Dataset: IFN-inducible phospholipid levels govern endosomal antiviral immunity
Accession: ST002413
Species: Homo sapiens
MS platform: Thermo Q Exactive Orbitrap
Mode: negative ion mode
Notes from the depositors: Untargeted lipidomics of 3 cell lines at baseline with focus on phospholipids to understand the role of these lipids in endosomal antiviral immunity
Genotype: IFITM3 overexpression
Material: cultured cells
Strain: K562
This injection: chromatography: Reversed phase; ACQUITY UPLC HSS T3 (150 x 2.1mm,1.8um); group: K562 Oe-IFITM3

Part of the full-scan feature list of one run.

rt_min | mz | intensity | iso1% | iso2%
3.49 | 885.552 | 4.8e3 | - | -
3.49 | 453.953 | 3.7e3 | - | -
3.50 | 269.132 | 1.1e4 | - | -
3.50 | 299.143 | 9.5e3 | - | -
3.50 | 251.203 | 5.2e3 | - | -
3.52 | 289.947 | 5.7e3 | - | -
3.52 | 250.157 | 4.2e3 | - | -
3.52 | 378.951 | 4.2e3 | - | -
3.52 | 211.098 | 4.0e3 | - | -
3.52 | 270.209 | 3.7e3 | - | -
3.53 | 285.208 | 1.4e4 | - | -
3.53 | 247.073 | 5.0e3 | - | -
3.53 | 243.180 | 5.0e3 | - | -
3.53 | 183.005 | 3.8e3 | - | -
3.54 | 498.292 | 8.0e3 | - | -
3.54 | 206.981 | 5.7e3 | - | -
3.54 | 484.157 | 4.2e3 | - | -
3.54 | 166.051 | 3.8e3 | - | -
3.55 | 249.154 | 5.1e3 | - | -
3.55 | 250.121 | 5.0e3 | - | -
3.55 | 291.009 | 4.7e3 | - | -
3.55 | 366.995 | 4.6e3 | - | -
3.55 | 365.933 | 4.3e3 | - | -
3.56 | 394.978 | 2.3e4 | - | -
3.56 | 241.073 | 1.9e4 | - | -
3.56 | 239.130 | 1.3e4 | - | -
3.56 | 195.139 | 1.1e4 | - | -
3.56 | 330.982 | 5.5e3 | - | -
3.57 | 285.127 | 1.5e4 | - | -
3.57 | 239.068 | 1.3e4 | - | -
3.57 | 172.994 | 1.3e4 | - | -
3.59 | 189.975 | 3.8e3 | - | -
3.60 | 234.126 | 3.8e3 | - | -
3.61 | 498.173 | 3.1e4 | - | -
3.61 | 228.125 | 4.2e3 | - | -
3.61 | 254.177 | 3.8e3 | - | -
3.61 | 228.161 | 3.7e3 | - | -
3.62 | 161.935 | 7.2e3 | - | -
3.62 | 250.146 | 3.8e3 | - | -
3.63 | 153.055 | 4.6e3 | - | -
3.63 | 228.169 | 4.4e3 | - | -
3.63 | 296.901 | 4.2e3 | - | -
3.63 | 467.969 | 4.0e3 | - | -
3.64 | 346.976 | 2.2e4 | - | -
3.64 | 474.969 | 1.4e4 | - | -
3.64 | 249.079 | 1.2e4 | - | -
3.64 | 499.165 | 8.6e3 | - | -
3.64 | 1265.984 | 4.6e3 | - | -
3.64 | 529.140 | 4.1e3 | - | -
3.64 | 280.984 | 3.9e3 | - | -
3.65 | 200.137 | 4.1e3 | - | -
3.66 | 448.309 | 6.3e3 | - | -
3.66 | 270.089 | 4.5e3 | - | -
3.66 | 299.082 | 4.4e3 | - | -
3.66 | 325.313 | 4.0e3 | - | -
3.66 | 191.083 | 3.8e3 | - | -
3.67 | 223.029 | 1.7e4 | - | -
3.67 | 198.114 | 4.1e3 | - | -
3.68 | 255.223 | 4.5e3 | - | -
3.68 | 209.094 | 3.8e3 | - | -
3.69 | 197.082 | 3.9e3 | - | -
3.69 | 289.169 | 3.9e3 | - | -
3.70 | 283.112 | 1.7e4 | - | -
3.71 | 269.177 | 9.4e3 | - | -
3.72 | 519.151 | 7.7e3 | - | -
3.72 | 885.553 | 5.5e3 | - | -
3.72 | 789.551 | 3.9e3 | - | -
3.72 | 221.964 | 3.7e3 | - | -
3.73 | 371.245 | 1.8e4 | - | -
3.73 | 249.084 | 4.6e3 | - | -
3.73 | 887.568 | 4.5e3 | - | -
3.73 | 327.165 | 3.8e3 | - | -
3.74 | 255.089 | 1.6e4 | - | -
3.74 | 277.182 | 3.8e3 | - | -
3.75 | 265.182 | 5.1e3 | - | -
3.76 | 215.166 | 2.2e4 | - | -
3.76 | 417.157 | 4.6e3 | - | -
3.76 | 242.185 | 4.3e3 | - | -
3.76 | 221.130 | 4.0e3 | - | -
3.78 | 249.580 | 4.3e3 | - | -
3.79 | 249.150 | 6.6e3 | - | -
3.79 | 217.076 | 5.6e3 | - | -
3.79 | 255.247 | 5.2e3 | - | -
3.79 | 205.963 | 4.6e3 | - | -
3.79 | 268.193 | 1.4e4 | - | -
3.79 | 311.136 | 4.1e3 | - | -
3.79 | 512.189 | 3.9e3 | - | -
3.80 | 206.945 | 8.2e3 | - | -
3.82 | 237.117 | 3.3e4 | 16 | -
3.82 | 291.009 | 3.8e3 | - | -
3.82 | 209.850 | 3.7e3 | - | -
3.82 | 155.874 | 3.7e3 | - | -
3.83 | 511.185 | 1.1e4 | - | -
3.83 | 183.066 | 3.8e3 | - | -
3.84 | 160.976 | 6.0e3 | - | -
3.84 | 316.189 | 5.3e3 | - | -
3.85 | 745.561 | 4.4e3 | - | -
3.85 | 170.833 | 4.4e3 | - | -
3.85 | 210.125 | 4.3e3 | - | -
3.85 | 163.040 | 4.3e3 | - | -
